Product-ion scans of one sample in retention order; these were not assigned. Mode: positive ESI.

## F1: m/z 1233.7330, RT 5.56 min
477.7261 / 3, 493.2255 / 3, 620.3292 / 6, 621.3324 / 5, 625.3094 / 4, 627.8275 / 3, 636.3036 / 100, 637.3064 / 56, 638.3036 / 19, 639.2441 / 4, 639.3060 / 5, 923.4647 / 5

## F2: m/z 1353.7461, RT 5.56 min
248.1628 / 3, 355.1627 / 3, 439.1151 / 4, 521.1844 / 3, 610.8509 / 3, 617.3209 / 6, 620.3303 / 100, 621.3343 / 51, 622.3389 / 12, 623.3366 / 4, 643.3145 / 3, 720.3341 / 3, 750.2928 / 5, 751.2900 / 6, 754.3472 / 5, 755.6658 / 3, 756.3058 / 11, 757.3002 / 6, 801.3749 / 3, 1217.6671 / 7, 1218.6703 / 4

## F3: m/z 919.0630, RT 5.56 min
244.1315 / 9, 617.3230 / 100, 617.8252 / 78, 618.3244 / 43, 618.8275 / 12, 619.3262 / 5, 619.8192 / 3, 620.3251 / 5, 621.3398 / 3, 625.3086 / 7, 625.8044 / 7, 636.2964 / 6, 637.2937 / 3

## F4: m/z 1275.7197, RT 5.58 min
116.0525 / 4, 181.0267 / 3, 226.9523 / 5, 244.1320 / 3, 248.1721 / 4, 499.1830 / 3, 556.2319 / 3, 599.3714 / 3, 613.3468 / 3, 619.3445 / 3, 620.1223 / 3, 620.3292 / 100, 621.3318 / 32, 622.3327 / 13, 623.3380 / 5, 636.2966 / 3, 653.2604 / 5, 654.0439 / 4, 661.2753 / 3, 670.4568 / 3, 673.3070 / 4, 674.2579 / 3, 678.2916 / 16, 678.3727 / 3, 679.2896 / 5, 680.2883 / 3, 682.2980 / 38, 683.2969 / 20, 975.4745 / 3, 987.9824 / 3, 1271.6483 / 3

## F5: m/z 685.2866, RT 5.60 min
184.1187 / 7, 243.0913 / 6, 288.1520 / 7, 299.0907 / 5, 304.0254 / 7, 343.1188 / 5, 355.1628 / 5, 357.1640 / 6, 371.1235 / 13, 408.1465 / 7, 409.1805 / 5, 415.1998 / 7, 463.2570 / 6, 522.2929 / 6, 529.1370 / 6, 559.3213 / 17, 560.3298 / 8, 599.3320 / 6, 603.3116 / 31, 604.3140 / 6, 619.2592 / 6, 620.3307 / 100, 621.2383 / 7, 621.3319 / 31, 622.2489 / 5, 623.2399 / 9, 623.4763 / 7, 636.2964 / 8, 639.2440 / 6, 641.2584 / 7, 682.2930 / 11, 682.3546 / 9, 683.2405 / 63, 683.3012 / 12, 683.3851 / 6, 683.4379 / 7

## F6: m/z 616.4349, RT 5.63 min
105.0682 / 10, 141.0494 / 10, 219.1387 / 10, 242.0905 / 11, 244.1315 / 62, 245.1331 / 13, 259.1404 / 10, 265.1230 / 17, 266.1161 / 30, 273.1196 / 20, 288.1573 / 47, 338.1492 / 11, 353.1237 / 23, 355.1628 / 100, 355.2231 / 49, 356.1604 / 13, 360.1862 / 10, 391.2589 / 47, 392.2632 / 15, 403.2941 / 38, 404.3004 / 11, 429.2647 / 10, 441.1933 / 17, 447.2782 / 20, 483.2197 / 14, 496.1786 / 14, 498.2194 / 12, 521.2609 / 12, 524.2726 / 13, 527.2523 / 11, 579.1080 / 10, 581.0997 / 20, 582.1087 / 10, 598.3530 / 14, 613.3206 / 16, 614.3110 / 10

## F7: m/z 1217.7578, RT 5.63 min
174.9363 / 6, 219.1034 / 7, 345.0380 / 6, 349.1979 / 5, 361.2445 / 6, 393.3315 / 5, 421.2387 / 5, 428.1494 / 6, 442.6909 / 5, 477.9077 / 5, 605.2555 / 5, 612.8678 / 5, 614.7808 / 5, 615.0697 / 5, 617.0679 / 6, 618.0780 / 4, 618.2856 / 11, 618.8661 / 3, 619.2935 / 4, 620.3284 / 100, 621.3339 / 48, 622.3358 / 23, 634.9567 / 9, 644.3735 / 5, 696.9135 / 5, 727.1100 / 6, 823.3057 / 5, 921.5327 / 6, 949.4818 / 5, 1087.5093 / 6, 1114.0243 / 6, 1155.0107 / 7

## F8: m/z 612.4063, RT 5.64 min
153.0599 / 22, 180.0477 / 20, 192.0988 / 20, 202.1253 / 21, 217.1021 / 17, 244.1311 / 58, 245.1339 / 18, 268.0671 / 20, 281.1849 / 19, 296.2173 / 19, 299.3107 / 19, 306.1315 / 18, 316.2343 / 22, 318.2119 / 25, 321.1403 / 19, 322.1253 / 18, 355.0382 / 21, 355.2200 / 39, 391.2557 / 100, 403.2942 / 84, 404.3118 / 33, 413.2054 / 33, 419.0162 / 22, 447.2879 / 47, 480.1334 / 22, 543.2924 / 18, 555.2083 / 25, 590.3235 / 18, 597.9875 / 18, 598.3427 / 42, 598.3921 / 49, 599.3509 / 20, 599.3997 / 19, 609.3150 / 22, 610.2850 / 19, 610.3281 / 20

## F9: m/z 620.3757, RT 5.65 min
134.0981 / 5, 189.0865 / 6, 216.1410 / 6, 244.1870 / 4, 254.1062 / 4, 266.0683 / 5, 266.1154 / 9, 273.1208 / 5, 288.1576 / 24, 309.1010 / 4, 353.1259 / 7, 355.1639 / 29, 371.1369 / 7, 373.1677 / 5, 374.1833 / 7, 388.2081 / 6, 391.2586 / 4, 392.2596 / 10, 403.2892 / 5, 404.2895 / 5, 439.1465 / 4, 447.2693 / 4, 480.1918 / 5, 482.2267 / 8, 487.7188 / 4, 498.2232 / 7, 524.6087 / 4, 538.2701 / 4, 599.3837 / 4, 613.0116 / 4, 616.3931 / 17, 617.0690 / 5, 617.2115 / 4, 617.3953 / 86, 618.2889 / 100, 618.3937 / 21

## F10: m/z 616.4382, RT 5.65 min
189.1020 / 11, 242.0913 / 15, 243.0797 / 10, 244.0876 / 10, 244.1321 / 42, 273.1151 / 10, 288.1576 / 37, 317.2201 / 13, 318.2026 / 18, 319.2072 / 10, 343.2173 / 10, 351.2568 / 13, 353.1261 / 22, 355.1633 / 43, 355.2138 / 18, 356.1608 / 13, 391.2550 / 97, 392.2573 / 22, 398.8475 / 11, 403.2916 / 100, 404.2921 / 24, 405.3081 / 11, 429.2714 / 21, 447.2772 / 41, 448.2824 / 14, 480.1788 / 12, 496.1853 / 10, 498.2177 / 19, 509.3203 / 11, 545.4047 / 12, 581.0754 / 11, 598.3560 / 12, 599.3913 / 16, 613.3500 / 16, 613.4108 / 10, 614.3192 / 10

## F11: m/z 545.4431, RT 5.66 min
157.0839 / 42, 173.1376 / 38, 217.1308 / 51, 221.1638 / 42, 235.1435 / 46, 266.1772 / 34, 288.9218 / 43, 292.8929 / 50, 292.9747 / 49, 357.2193 / 55, 402.2807 / 38, 405.2037 / 39, 416.2986 / 63, 424.4834 / 49, 481.2972 / 40, 485.5808 / 47, 501.5046 / 40, 518.7227 / 45, 525.4523 / 48, 530.3858 / 45, 541.1550 / 38, 543.3654 / 100

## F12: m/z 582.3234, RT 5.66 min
151.0718 / 23, 161.1277 / 24, 163.1142 / 26, 168.1363 / 26, 172.0057 / 24, 195.0581 / 27, 208.1385 / 33, 211.1727 / 26, 214.1422 / 26, 214.9255 / 28, 230.1188 / 58, 236.1257 / 100, 236.1596 / 28, 237.1260 / 32, 263.0950 / 28, 281.0442 / 25, 293.2064 / 24, 327.1046 / 22, 327.1874 / 24, 355.1813 / 24, 366.1888 / 26, 371.1484 / 32, 379.1190 / 24, 410.1902 / 26, 424.2661 / 26, 464.1812 / 24, 468.1039 / 26, 469.1940 / 37, 471.1870 / 38, 509.2979 / 24, 522.2596 / 58, 523.2912 / 29, 524.2574 / 47, 551.8267 / 27, 573.0968 / 26, 580.3627 / 27

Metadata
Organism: Cyanobacteria
Acquired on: maXis
Preparation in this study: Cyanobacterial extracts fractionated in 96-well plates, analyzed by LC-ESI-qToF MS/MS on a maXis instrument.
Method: LC-ESI-qToF MS/MS, maXis
Data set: Cyanobacteria
